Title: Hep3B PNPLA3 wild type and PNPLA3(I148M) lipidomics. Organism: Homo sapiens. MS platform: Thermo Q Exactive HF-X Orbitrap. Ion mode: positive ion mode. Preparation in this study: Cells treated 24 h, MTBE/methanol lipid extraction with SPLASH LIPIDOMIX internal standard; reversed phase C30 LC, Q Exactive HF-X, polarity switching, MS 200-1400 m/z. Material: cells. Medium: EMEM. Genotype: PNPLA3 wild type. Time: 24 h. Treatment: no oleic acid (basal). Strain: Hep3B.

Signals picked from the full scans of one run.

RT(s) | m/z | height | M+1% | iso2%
49 | 388.2541 | 6.9e5 | - | -
49 | 476.3067 | 6.3e5 | - | -
49 | 300.2017 | 5.6e5 | 13 | -
52 | 280.0920 | 5.6e6 | 9 | -
52 | 226.9515 | 4.8e6 | 3 | -
52 | 305.1570 | 1.5e6 | 10 | -
52 | 432.2804 | 7.4e5 | 23 | -
52 | 294.9389 | 6.9e5 | - | -
52 | 218.9198 | 6.7e5 | - | -
52 | 202.1802 | 5.7e5 | 15 | -
53 | 261.1309 | 5.7e6 | 11 | 2
53 | 414.3367 | 2.4e6 | 31 | -
53 | 284.1065 | 1.2e6 | - | -
53 | 475.3256 | 1.1e6 | 29 | -
53 | 277.1048 | 8.9e5 | - | -
53 | 362.9263 | 5.5e5 | - | -
54 | 231.1204 | 9.2e5 | - | -
54 | 245.1360 | 7.7e5 | - | -
54 | 453.3436 | 6.9e5 | 29 | -
54 | 275.1464 | 6.9e5 | - | -
55 | 213.1098 | 2.6e6 | 11 | -
55 | 201.1098 | 1.3e6 | 12 | -
56 | 241.1047 | 7.4e5 | - | -
56 | 239.1489 | 1.6e6 | 12 | -
56 | 271.1516 | 1.5e6 | 13 | -
56 | 243.1204 | 1.4e6 | 12 | 25
56 | 256.1755 | 9.6e5 | - | -
56 | 284.1182 | 7.8e5 | 20 | -
56 | 285.1309 | 7.5e5 | - | -
56 | 259.1516 | 7.0e5 | - | -
56 | 209.2013 | 6.9e5 | - | -
56 | 255.1203 | 6.6e5 | - | -
56 | 249.1574 | 6.3e5 | - | -
57 | 331.2090 | 3.5e6 | 14 | -
57 | 233.0785 | 2.1e6 | 13 | -
57 | 269.1359 | 1.7e6 | 11 | -
57 | 315.1778 | 1.5e6 | 12 | 17
57 | 227.1754 | 9.7e5 | 13 | -
57 | 431.0948 | 7.5e5 | 27 | -
57 | 389.2504 | 6.2e5 | - | -
57 | 301.1622 | 5.8e5 | - | -
58 | 299.1102 | 4.9e6 | 13 | -
58 | 251.1854 | 2.2e6 | 15 | -
58 | 267.1567 | 1.3e6 | 16 | -
58 | 225.1387 | 1.0e6 | 18 | -
58 | 309.2270 | 7.9e5 | - | -
58 | 309.1673 | 7.8e5 | - | -
58 | 235.1541 | 7.0e5 | - | -
58 | 254.1363 | 6.9e5 | - | -
58 | 378.3340 | 6.8e5 | 28 | -
58 | 252.1806 | 6.6e5 | - | -
58 | 315.0840 | 5.7e5 | - | -
59 | 207.1592 | 2.4e6 | 11 | 12
59 | 224.1857 | 1.7e6 | 10 | 27
59 | 277.1283 | 8.3e5 | - | -
59 | 294.1547 | 5.8e5 | - | -
60 | 261.1098 | 6.5e6 | 14 | -
60 | 252.2170 | 9.2e5 | - | -
60 | 250.1778 | 7.2e5 | - | -
60 | 232.1908 | 5.8e5 | - | -
60 | 280.2120 | 5.3e5 | - | -
60 | 429.1909 | 5.3e5 | - | -
61 | 273.0910 | 7.2e5 | 23 | -
61 | 259.1231 | 6.8e5 | 21 | -
61 | 264.1807 | 6.0e5 | - | -
61 | 306.2903 | 5.9e5 | - | -
62 | 322.1861 | 9.9e5 | - | -
62 | 239.1278 | 6.8e5 | - | -
62 | 247.1541 | 5.9e5 | - | -
63 | 228.1959 | 1.9e6 | 14 | -
65 | 357.9561 | 1.3e6 | 11 | 53
65 | 346.2223 | 7.7e5 | - | -
66 | 514.3164 | 1.7e6 | 35 | 6
66 | 504.2766 | 5.3e5 | 39 | -
67 | 488.2643 | 6.6e6 | 36 | -
67 | 338.2535 | 2.7e6 | 18 | 4
67 | 488.2997 | 2.5e6 | 34 | 7
67 | 318.1911 | 2.4e6 | 20 | -
67 | 299.1828 | 2.2e6 | 15 | -
67 | 343.2091 | 1.1e6 | 22 | -
67 | 473.2645 | 9.7e5 | 35 | -
67 | 366.2850 | 8.4e5 | 21 | -
67 | 323.1464 | 7.4e5 | 25 | -
67 | 277.2009 | 7.0e5 | - | -
68 | 294.2275 | 1.4e6 | - | -
68 | 322.2587 | 1.0e6 | 20 | -
69 | 453.1673 | 7.2e6 | 33 | 8
69 | 474.2849 | 3.8e6 | 26 | 4
69 | 281.1383 | 3.3e6 | 17 | -
69 | 446.2536 | 1.2e6 | 34 | -
69 | 544.3633 | 1.1e6 | - | -
69 | 321.2272 | 9.7e5 | 22 | -
69 | 297.1332 | 5.5e5 | - | -
69 | 249.2060 | 6.4e5 | - | -
70 | 332.1491 | 2.4e6 | 20 | -
70 | 225.1961 | 1.5e6 | 17 | -
70 | 376.2330 | 1.2e6 | 21 | -
71 | 360.1803 | 2.9e6 | 22 | 4
72 | 331.2491 | 1.1e6 | - | -
72 | 315.1224 | 1.1e6 | 23 | -
